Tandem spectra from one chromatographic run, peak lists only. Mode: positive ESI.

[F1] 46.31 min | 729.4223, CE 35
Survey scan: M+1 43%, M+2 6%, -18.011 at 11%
Large: [517.2972	518.3745	549.4026	567.3643	710.3282	711.2451]
Medium: [283.1899	313.3412	364.2438	385.4113	389.2449	391.0031	427.4072	429.3463	435.3425	437.4150	447.4204	457.5448	467.4353	476.3034	486.3539	585.0607	617.3416	631.5681	645.4019	665.3845	675.2849	683.3890	685.8637	687.2614	693.6793	712.4224]
Small: [251.1420	386.1805	421.4442	643.7871]

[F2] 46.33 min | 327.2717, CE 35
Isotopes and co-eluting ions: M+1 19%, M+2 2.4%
Large: [309.1757]
Medium: [310.2691]
Small: [213.1538	227.1844	249.2106	281.1248	291.1831]

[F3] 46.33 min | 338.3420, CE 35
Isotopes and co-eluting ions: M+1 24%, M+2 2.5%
Large: [303.3726	321.3043]
Small: [135.0778	149.1197	191.1858	198.1427	212.1576	226.2342	268.3203	282.3053]

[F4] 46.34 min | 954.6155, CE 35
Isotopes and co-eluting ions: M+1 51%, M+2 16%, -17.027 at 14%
Large: [613.2846	697.3448	936.4978]
Medium: [433.4061	622.5236	659.6747	667.5135	698.5344	721.3124	728.4124	783.2673	879.6768	880.3077	935.5703	937.8632]
Small: [463.2006	582.5270	608.8361	628.9312	635.5161	644.2474	820.7070	873.6141	911.5645]

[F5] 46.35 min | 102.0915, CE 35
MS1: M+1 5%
Large: [60.1381]
Medium: [81.6799	90.3622]
Small: [74.1758]

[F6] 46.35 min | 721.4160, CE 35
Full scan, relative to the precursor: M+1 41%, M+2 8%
Large: [337.2941	449.2964	559.2446	703.4632]
Medium: [421.3769	431.3475	435.3597	439.4085	447.2744	463.1040	465.3488	541.1762	685.1341	702.6887]
Small: [237.2331	241.1361	263.3112	339.1890	345.0181	346.9611	349.4003	367.4433	371.3809	373.1516	375.2899	389.0981	413.2256	445.2351	513.2535	557.4909	578.9892	609.4233	611.1204	649.6884	667.1597	671.2466]

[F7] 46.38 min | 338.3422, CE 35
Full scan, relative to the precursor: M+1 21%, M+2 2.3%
Large: [303.3135	321.2187]
Medium: [304.2878	322.3429]
Small: [123.0471	135.1503	149.1227	191.2226	198.1526	212.2703	226.2033	268.3315	282.2830	294.9832	319.2812]

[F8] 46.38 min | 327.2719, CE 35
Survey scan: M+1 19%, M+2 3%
Large: [309.1583]
Small: [213.0874	227.0448	249.3057	291.2245]

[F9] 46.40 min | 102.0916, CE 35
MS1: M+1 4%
Large: [60.0956	81.6567]
Medium: [74.1865]
Small: [90.5089]

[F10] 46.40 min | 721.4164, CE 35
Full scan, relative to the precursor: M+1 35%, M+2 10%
Large: [337.4143	541.3055	703.5638]
Medium: [223.2576	365.3959	389.4628	449.2520	513.4320	531.3689	559.4904	585.7294	661.5189	702.9042]
Small: [267.1278	301.3760	307.3757	313.2272	327.2295	355.1440	359.1762	403.4283	412.4313	441.3977	447.2783	466.7675	483.0847	485.3597	558.8218	573.2474	587.4200	591.5266	609.5602	639.7404	662.2303	667.5236	684.4775]

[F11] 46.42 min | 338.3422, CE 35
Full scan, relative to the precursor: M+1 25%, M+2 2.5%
Large: [303.3323	321.2443]
Medium: [304.3735	322.3269]
Small: [121.0637	163.1969	191.2383	198.0715	226.1816	240.2812	254.2710	268.2284	282.1495	319.0936]

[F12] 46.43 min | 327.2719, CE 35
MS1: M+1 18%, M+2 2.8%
Large: [309.2113]
Small: [213.1504	249.2230	291.2462]

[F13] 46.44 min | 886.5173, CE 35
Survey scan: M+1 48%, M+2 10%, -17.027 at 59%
Large: [768.3599	808.2828	867.5198]
Medium: [349.2770	351.3788	509.2317	559.4431	601.5657	602.7363	625.4774	628.3915	629.5467	650.2394	658.9698	690.3441	741.6213	767.6258	801.2410	807.1694	868.5530	869.7038]
Small: [435.3239	453.1672	463.4757	581.5701	636.1634	639.4033	646.9511	671.4550	711.1953	754.6115	773.8645	781.9814	823.3022	841.6631	864.7015]

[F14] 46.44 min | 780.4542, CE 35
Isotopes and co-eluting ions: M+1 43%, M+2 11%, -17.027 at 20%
Large: [365.3588	523.3287	559.7186	571.4128	590.4536	606.6348	630.2922	648.5598	652.3157	681.9625	702.9327	713.2542	761.3057	762.3616]
Medium: [226.9961	284.0283	343.1907	367.3381	394.3403	404.2551	421.3500	435.0098	436.5190	469.4601	472.2817	525.7634	539.2380	561.0451	576.3334	697.3532	699.5740	720.1290	734.4305	744.5988	745.7672	748.3071]

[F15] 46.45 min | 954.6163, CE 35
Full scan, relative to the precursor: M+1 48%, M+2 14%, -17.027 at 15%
Large: [451.5491	613.4667	643.4480	697.5225	816.8192	820.3585	935.4128	936.9075	937.9067]
Medium: [289.2518	326.3170	328.7560	355.1095	482.4974	499.4343	543.2260	571.1181	595.6346	611.5356	703.6185	706.7275	736.4685	757.5134	773.5075	774.7929	815.9698	827.5942	839.6736	849.5084	854.3337	859.4713	869.7427	873.5839	908.9907	911.8310	917.9915]

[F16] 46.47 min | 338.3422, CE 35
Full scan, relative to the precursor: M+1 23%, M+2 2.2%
Large: [303.3539	321.3122]
Medium: [304.3242	320.6899	322.3547]
Small: [109.1129	149.1690	177.1224	184.1739	191.1938	198.1736	205.1927	212.2108	240.2919	268.3255	282.2421	319.1002]

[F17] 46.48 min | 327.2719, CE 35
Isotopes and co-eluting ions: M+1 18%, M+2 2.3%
Large: [309.1425]
Small: [129.1411	227.1625	249.0945	291.2786]

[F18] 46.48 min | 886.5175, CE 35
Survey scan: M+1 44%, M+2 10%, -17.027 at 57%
Large: [767.3348	768.2623	807.9295]
Medium: [339.1961	545.5893	550.5411	551.2734	597.5605	601.4910	605.2723	649.2906	650.3255	664.5394	709.3565	787.4326	797.6053	808.6682	867.8903	877.5073]
Small: [527.7358	531.3247	563.2412	578.4024	589.3250	599.2589	646.1309	660.0637	677.0510	690.3478	717.6845	720.2900	756.5527	764.7582	793.8829	849.5219	868.6050]

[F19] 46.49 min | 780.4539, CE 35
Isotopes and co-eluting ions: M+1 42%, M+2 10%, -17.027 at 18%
Large: [229.9212	455.4462	527.4076	666.3659	682.6960	736.4454	761.8640]
Medium: [327.9772	360.9019	387.7067	411.4924	414.4913	427.4351	443.7062	465.4121	521.2288	523.2913	569.2697	574.3608	596.3276	606.3371	610.9710	663.0988	695.0641	731.5391	732.7734	734.2722]
Small: [523.9822	535.4088	537.2745]

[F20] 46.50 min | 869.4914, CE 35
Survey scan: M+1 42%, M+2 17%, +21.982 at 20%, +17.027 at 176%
Large: [381.3768	439.6655	495.2934	520.9225	557.4088	766.4233	833.3773	841.7513	850.5633	851.9931]
Medium: [268.8860	355.2676	404.2358	423.4962	465.9006	527.6466	548.4398	549.3054	566.3475	577.4791	579.2780	665.1208	667.0836	684.6760	685.4971	740.8893	771.6100	777.3749	780.2477	809.1418	822.9418	824.6556	826.1489]
Small: [615.5384	636.5208	671.5173]

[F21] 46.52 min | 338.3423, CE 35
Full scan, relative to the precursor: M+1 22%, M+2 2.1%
Large: [303.2590	321.2340]
Medium: [304.3332	322.3234]
Small: [135.1694	149.1903	163.1981	177.2256	198.2033	212.2294	226.2108	240.2154	254.2491	268.2123	282.2894]

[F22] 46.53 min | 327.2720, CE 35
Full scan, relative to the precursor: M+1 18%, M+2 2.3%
Large: [309.1651]
Small: [129.0187	143.0061	213.1340	227.2073	249.2973	291.2293]

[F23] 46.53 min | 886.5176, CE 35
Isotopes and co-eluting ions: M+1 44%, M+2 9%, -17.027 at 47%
Large: [576.2357	601.5997	689.3417	690.2791	768.3919	808.4603	826.1950	868.0203]
Medium: [435.3945	437.9850	491.4412	521.4909	527.3849	546.6730	559.3409	577.4611	588.6538	672.5266	706.0605	712.6789	714.6472	718.6033	728.8697	730.1935	767.5355	771.4001	775.5916	782.5143	795.7553	807.1591	812.4285	816.4761	825.1447	827.4329	843.2330	868.8524]

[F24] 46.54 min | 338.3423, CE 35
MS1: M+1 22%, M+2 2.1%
Large: [303.3094	304.3578	321.2720	322.3084]
Small: [108.9528	135.1516	142.1654	149.1766	156.1870	171.0847	177.1699	184.1213	212.1583	226.1724	227.2073	241.2348	247.2510	255.2449	268.2885	280.2984	282.3293	283.3407]

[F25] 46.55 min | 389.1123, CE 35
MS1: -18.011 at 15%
Large: [297.0223]
Medium: [135.0678	137.0963	149.1483	370.7360]
Small: [132.9380	136.0604	166.8598	223.1242	281.1818	371.4327]

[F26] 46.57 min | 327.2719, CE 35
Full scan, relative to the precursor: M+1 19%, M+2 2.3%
Large: [309.1899]
Medium: [249.0853]
Small: [129.1093	213.0505	227.0572	281.0352	291.2912]

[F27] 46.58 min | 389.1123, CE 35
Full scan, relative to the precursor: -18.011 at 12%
Large: [296.9914]
Medium: [370.7655]
Small: [133.0990	135.1127	136.0597	137.1257	166.9790	223.2137	281.0460]

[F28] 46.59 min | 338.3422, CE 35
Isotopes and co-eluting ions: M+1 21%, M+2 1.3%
Large: [303.3246	304.3721	321.2455	322.2465]
Small: [135.1536	149.1341	163.1930	171.1666	177.1606	191.1116	212.1760	226.1746	227.2378	240.2142	241.2670	254.2807	255.2271]

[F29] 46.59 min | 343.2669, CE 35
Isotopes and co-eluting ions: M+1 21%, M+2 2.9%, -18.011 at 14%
Large: [325.1843]
Small: [109.1241	137.1326	175.1872	248.9922	301.1685	307.2323]

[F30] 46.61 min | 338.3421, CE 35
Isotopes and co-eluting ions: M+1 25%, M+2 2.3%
Large: [303.3027	321.2433]
Medium: [304.3153	322.2758]
Small: [135.1356	149.1547	163.1581	177.2226	184.1218	212.2462	226.2266	240.1784	254.2322	282.2829]

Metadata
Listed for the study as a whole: Physcomitrium patens, blank sample
Instrument: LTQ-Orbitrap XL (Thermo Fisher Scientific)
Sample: organism: Physcomitrium patens; tissue: gametophore; strain: Gransden; treatment: control
Title: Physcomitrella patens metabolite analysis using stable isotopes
